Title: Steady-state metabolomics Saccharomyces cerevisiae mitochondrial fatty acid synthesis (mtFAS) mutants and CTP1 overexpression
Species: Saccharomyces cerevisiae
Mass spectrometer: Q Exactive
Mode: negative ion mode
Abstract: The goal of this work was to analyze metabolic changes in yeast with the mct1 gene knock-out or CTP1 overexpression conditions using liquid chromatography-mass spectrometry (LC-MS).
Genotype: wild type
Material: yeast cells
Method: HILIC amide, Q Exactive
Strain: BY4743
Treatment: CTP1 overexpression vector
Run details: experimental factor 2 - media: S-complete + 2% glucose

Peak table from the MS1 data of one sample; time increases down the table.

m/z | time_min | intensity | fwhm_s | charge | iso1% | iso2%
111.020 | 6.78 | 4.3e6 | 2 | - | - | -
116.929 | 6.80 | 6.3e6 | 3 | - | - | -
445.128 | 6.80 | 3.5e6 | 2 | - | - | -
109.041 | 6.80 | 9.1e6 | 4 | - | - | -
180.067 | 6.80 | 3.9e6 | 3 | 1 | 15 | -
288.060 | 6.80 | 3.7e6 | 3 | - | - | -
74.025 | 6.80 | 6.4e6 | 2 | - | - | -
116.051 | 6.82 | 1.1e7 | 1 | - | - | -
109.041 | 6.82 | 9.5e6 | 1 | - | - | -
106.041 | 6.82 | 3.6e6 | 1 | - | - | -
164.079 | 6.83 | 3.2e6 | 8 | - | - | -
219.077 | 6.83 | 5.7e6 | 1 | - | - | -
134.895 | 6.84 | 1.7e7 | 1 | - | - | -
109.041 | 6.84 | 1.1e7 | 1 | 1 | 7 | -
116.036 | 6.84 | 1.1e7 | 5 | - | - | -
132.868 | 6.84 | 9.0e6 | 3 | - | - | -
74.025 | 6.84 | 8.9e6 | 2 | - | - | -
111.020 | 6.84 | 8.9e6 | 5 | - | - | -
157.062 | 6.84 | 7.5e6 | 2 | 1 | 9 | -
136.892 | 6.84 | 5.1e6 | 1 | - | - | -
134.865 | 6.84 | 4.5e6 | 3 | - | - | -
75.009 | 6.84 | 4.2e6 | 2 | - | - | -
115.921 | 6.84 | 3.8e6 | 2 | - | - | -
123.902 | 6.84 | 3.2e6 | 1 | - | - | -
315.120 | 6.84 | 9.3e6 | 5 | 1 | 14 | -
242.003 | 6.84 | 9.2e6 | 1 | - | - | -
116.051 | 6.85 | 1.3e7 | 2 | 1 | 9 | -
103.056 | 6.85 | 3.4e6 | 6 | - | - | -
130.092 | 6.86 | 1.2e7 | 2 | - | - | -
238.940 | 6.86 | 1.5e7 | 4 | - | - | -
148.049 | 6.87 | 7.1e6 | 7 | - | - | -
142.066 | 6.87 | 5.2e6 | 5 | - | - | -
231.077 | 6.87 | 4.9e6 | 6 | 1 | 16 | -
424.081 | 6.87 | 4.5e6 | 4 | 1 | 29 | 30
159.093 | 6.88 | 1.0e7 | 7 | - | - | -
192.067 | 6.88 | 4.4e6 | 6 | - | - | -
72.009 | 6.88 | 3.2e6 | 8 | - | - | -
111.020 | 6.89 | 6.0e6 | 2 | - | - | -
203.088 | 6.90 | 1.4e7 | 6 | - | - | -
337.040 | 6.90 | 2.0e7 | 5 | - | - | -
114.020 | 6.90 | 1.8e7 | 3 | - | - | -
194.950 | 6.90 | 7.1e6 | 4 | - | - | -
353.014 | 6.90 | 6.9e6 | 3 | - | - | -
378.024 | 6.90 | 5.4e6 | 3 | 1 | 18 | 46
417.035 | 6.90 | 5.2e6 | 2 | - | - | -
111.020 | 6.92 | 1.4e7 | 1 | - | - | -
70.030 | 6.92 | 6.5e6 | 2 | - | - | -
155.010 | 6.92 | 4.0e6 | 2 | - | - | -
86.025 | 6.92 | 3.3e6 | 4 | - | - | -
158.023 | 6.92 | 8.1e6 | 1 | - | - | -
219.077 | 6.92 | 4.4e6 | 2 | - | - | -
109.041 | 6.94 | 6.0e6 | 2 | - | - | -
83.025 | 6.94 | 3.8e6 | 1 | - | - | -
114.020 | 6.94 | 2.3e7 | 1 | - | - | -
194.950 | 6.94 | 1.9e7 | 1 | - | - | -
96.009 | 6.94 | 9.3e6 | 2 | - | - | -
257.950 | 6.94 | 9.1e6 | 1 | 1 | 19 | -
114.033 | 6.94 | 6.3e6 | 2 | - | - | -
254.956 | 6.94 | 5.1e6 | 3 | - | - | -
131.085 | 6.94 | 4.4e6 | 2 | - | - | -
258.949 | 6.94 | 3.8e6 | 2 | - | - | -
239.940 | 6.94 | 3.6e6 | 1 | - | - | -
200.986 | 6.94 | 3.1e6 | 2 | - | - | -
344.040 | 6.94 | 3.6e6 | 3 | - | - | -
349.034 | 6.94 | 3.5e6 | 4 | - | - | -
111.020 | 6.97 | 2.1e7 | 1 | - | - | -
106.041 | 6.97 | 1.4e7 | 2 | - | - | -
82.030 | 6.97 | 3.5e6 | 1 | - | - | -
114.020 | 6.97 | 8.6e6 | 3 | - | - | -
129.033 | 6.98 | 3.3e6 | 3 | - | - | -
279.060 | 6.99 | 3.6e6 | 3 | - | - | -
315.049 | 7.00 | 1.4e7 | 4 | 1 | 10 | 37
298.963 | 7.00 | 1.2e7 | 3 | 1 | 12 | -
482.180 | 7.00 | 4.4e6 | 3 | 1 | 26 | 44
379.118 | 7.00 | 3.7e6 | 9 | - | - | -
281.112 | 7.00 | 3.5e6 | 5 | - | - | -
521.191 | 7.01 | 3.6e6 | 2 | - | - | -
106.041 | 7.01 | 1.3e7 | 1 | - | - | -
132.092 | 7.02 | 9.1e6 | 6 | - | - | -
159.086 | 7.02 | 3.4e6 | 10 | - | - | -
317.101 | 7.03 | 8.9e6 | 7 | - | - | -
450.191 | 7.03 | 1.3e7 | 5 | - | - | -
131.085 | 7.03 | 9.5e6 | 7 | - | - | -
449.199 | 7.03 | 8.2e6 | 5 | - | - | -
360.107 | 7.03 | 6.8e6 | 6 | - | - | -
319.097 | 7.03 | 3.3e6 | 8 | - | - | -
175.061 | 7.04 | 2.2e7 | 1 | 1 | 11 | -
209.950 | 7.04 | 1.7e7 | 1 | - | - | -
136.892 | 7.04 | 1.6e7 | 1 | - | - | -
100.934 | 7.04 | 1.4e7 | 1 | - | - | -
242.003 | 7.04 | 8.0e6 | 1 | - | - | -
99.926 | 7.04 | 6.8e6 | 1 | - | - | -
247.093 | 7.04 | 6.7e6 | 1 | - | - | -
199.969 | 7.04 | 6.2e6 | 2 | - | - | -
183.041 | 7.04 | 6.0e6 | 1 | - | - | -
194.906 | 7.04 | 6.0e6 | 1 | - | - | -
135.895 | 7.04 | 5.9e6 | 1 | - | - | -
171.066 | 7.04 | 5.9e6 | 1 | - | - | -
180.067 | 7.04 | 5.5e6 | 2 | - | - | -
127.077 | 7.04 | 5.2e6 | 1 | - | - | -
401.094 | 7.04 | 5.1e6 | 3 | - | - | -
116.921 | 7.04 | 4.6e6 | 2 | - | - | -
228.960 | 7.04 | 4.1e6 | 1 | - | - | -
344.039 | 7.04 | 3.8e6 | 3 | - | - | -
155.010 | 7.04 | 3.8e6 | 3 | - | - | -
453.191 | 7.04 | 3.7e6 | 6 | 1 | 38 | 51
308.050 | 7.04 | 3.6e6 | 2 | - | - | -
225.966 | 7.04 | 3.5e6 | 2 | - | - | -
451.194 | 7.05 | 3.4e6 | 6 | - | - | -
283.164 | 7.07 | 1.2e7 | 5 | - | - | -
377.122 | 7.07 | 1.1e7 | 6 | - | - | -
414.246 | 7.07 | 4.2e6 | 4 | - | - | -
115.921 | 7.08 | 2.2e7 | 1 | - | - | -
100.934 | 7.08 | 1.1e7 | 1 | - | - | -
136.892 | 7.08 | 1.0e7 | 1 | - | - | -
117.929 | 7.08 | 4.2e6 | 2 | - | - | -
194.906 | 7.08 | 4.1e6 | 1 | - | - | -
213.013 | 7.08 | 3.5e6 | 2 | - | - | -
188.093 | 7.08 | 3.4e6 | 2 | - | - | -
197.093 | 7.09 | 3.3e6 | 3 | - | - | -
131.095 | 7.10 | 1.1e7 | 4 | - | - | -
299.137 | 7.10 | 9.7e6 | 8 | - | - | -
130.094 | 7.10 | 5.7e6 | 2 | - | - | -
128.040 | 7.12 | 4.7e6 | 4 | - | - | -
106.041 | 7.13 | 1.0e7 | 1 | - | - | -
146.083 | 7.13 | 3.9e6 | 2 | - | - | -
109.041 | 7.13 | 3.4e6 | 1 | - | - | -
131.095 | 7.15 | 4.7e6 | 5 | - | - | -
116.929 | 7.17 | 4.2e6 | 2 | - | - | -
111.020 | 7.21 | 5.8e6 | 3 | - | - | -
282.084 | 7.24 | 1.2e7 | 8 | 1 | 11 | -
106.041 | 7.25 | 8.2e6 | 1 | - | - | -
227.961 | 7.26 | 2.3e7 | 1 | - | - | -
128.040 | 7.26 | 8.6e6 | 1 | 1 | 6 | -
136.892 | 7.26 | 8.4e6 | 1 | - | - | -
131.095 | 7.26 | 4.8e6 | 3 | - | - | -
209.950 | 7.26 | 4.7e6 | 1 | - | - | -
256.951 | 7.26 | 3.3e6 | 1 | - | - | -
85.004 | 7.26 | 3.2e6 | 12 | - | - | -
111.020 | 7.26 | 5.9e6 | 2 | - | - | -
106.041 | 7.26 | 3.6e6 | 1 | - | - | -
106.041 | 7.30 | 4.2e6 | 1 | - | - | -
129.039 | 7.31 | 1.6e7 | 2 | - | - | -
128.039 | 7.32 | 1.8e7 | 4 | 1 | 3 | -
111.020 | 7.32 | 5.2e6 | 3 | 1 | 4 | -
106.041 | 7.33 | 3.6e6 | 1 | - | - | -
131.095 | 7.34 | 4.1e6 | 5 | - | - | -
136.892 | 7.35 | 1.3e7 | 1 | - | - | -
209.950 | 7.35 | 9.0e6 | 1 | - | - | -
256.951 | 7.35 | 6.2e6 | 1 | - | - | -
135.895 | 7.35 | 4.3e6 | 1 | - | - | -
337.040 | 7.35 | 3.4e6 | 6 | - | - | -
228.960 | 7.35 | 3.2e6 | 1 | 1 | 19 | -
148.044 | 7.36 | 3.2e6 | 2 | - | - | -
219.077 | 7.37 | 5.6e6 | 7 | - | - | -
111.020 | 7.37 | 3.4e6 | 2 | - | - | -
111.020 | 7.43 | 4.5e6 | 3 | - | - | -
106.041 | 7.46 | 8.7e6 | 1 | - | - | -
217.003 | 7.46 | 4.7e6 | 3 | - | - | -
111.020 | 7.47 | 5.1e6 | 2 | - | - | -
123.057 | 7.48 | 3.4e6 | 4 | 1 | 9 | -
231.099 | 7.48 | 1.3e7 | 4 | - | - | -
164.072 | 7.52 | 1.8e7 | 4 | 1 | 10 | -
308.099 | 7.52 | 9.4e6 | 3 | 1 | 11 | -
116.929 | 7.52 | 6.5e6 | 4 | - | - | -
215.033 | 7.52 | 5.4e6 | 2 | 1 | 8 | 31
111.020 | 7.52 | 5.4e6 | 2 | 1 | 6 | -
179.056 | 7.52 | 4.4e6 | 3 | 1 | 5 | -
326.124 | 7.52 | 4.0e6 | 3 | 1 | 20 | -
236.093 | 7.52 | 4.0e6 | 3 | 1 | 14 | -
213.013 | 7.52 | 3.8e6 | 6 | - | - | -
100.041 | 7.52 | 3.2e6 | 5 | 1 | 6 | -
89.025 | 7.52 | 3.2e6 | 3 | - | - | -
201.026 | 7.52 | 6.4e6 | 4 | 1 | 11 | 14
94.981 | 7.53 | 3.5e6 | 1 | - | - | -
106.041 | 7.53 | 3.4e6 | 1 | - | - | -
128.039 | 7.55 | 1.5e7 | 1 | - | - | -
227.961 | 7.55 | 1.1e7 | 3 | - | - | -
231.098 | 7.55 | 8.7e6 | 2 | - | - | -
201.026 | 7.55 | 5.9e6 | 2 | 1 | 11 | -
279.060 | 7.55 | 4.3e6 | 2 | - | - | -
213.013 | 7.55 | 4.3e6 | 2 | - | - | -
199.038 | 7.55 | 3.3e6 | 2 | - | - | -
116.929 | 7.56 | 4.1e6 | 2 | - | - | -
131.091 | 7.56 | 3.7e6 | 3 | - | - | -
106.041 | 7.56 | 1.3e7 | 1 | 1 | 6 | -
109.041 | 7.56 | 4.4e6 | 1 | - | - | -
94.981 | 7.56 | 3.3e6 | 1 | - | - | -
83.025 | 7.56 | 3.2e6 | 1 | - | - | -
113.036 | 7.61 | 3.9e6 | 2 | - | - | -
130.091 | 7.62 | 5.2e6 | 3 | 1 | 7 | 5
164.072 | 7.62 | 1.4e7 | 4 | 1 | 11 | -
231.099 | 7.63 | 4.9e6 | 4 | 1 | 10 | -
279.060 | 7.63 | 6.9e6 | 4 | 1 | 13 | -
213.013 | 7.63 | 5.3e6 | 4 | 1 | 7 | -
129.039 | 7.64 | 1.8e7 | 4 | 1 | 8 | 2
308.099 | 7.64 | 8.2e6 | 6 | 1 | 12 | -
128.032 | 7.64 | 3.6e6 | 2 | - | - | -
128.039 | 7.64 | 2.4e7 | 2 | 1 | 6 | -
134.895 | 7.64 | 2.2e7 | 3 | - | - | -
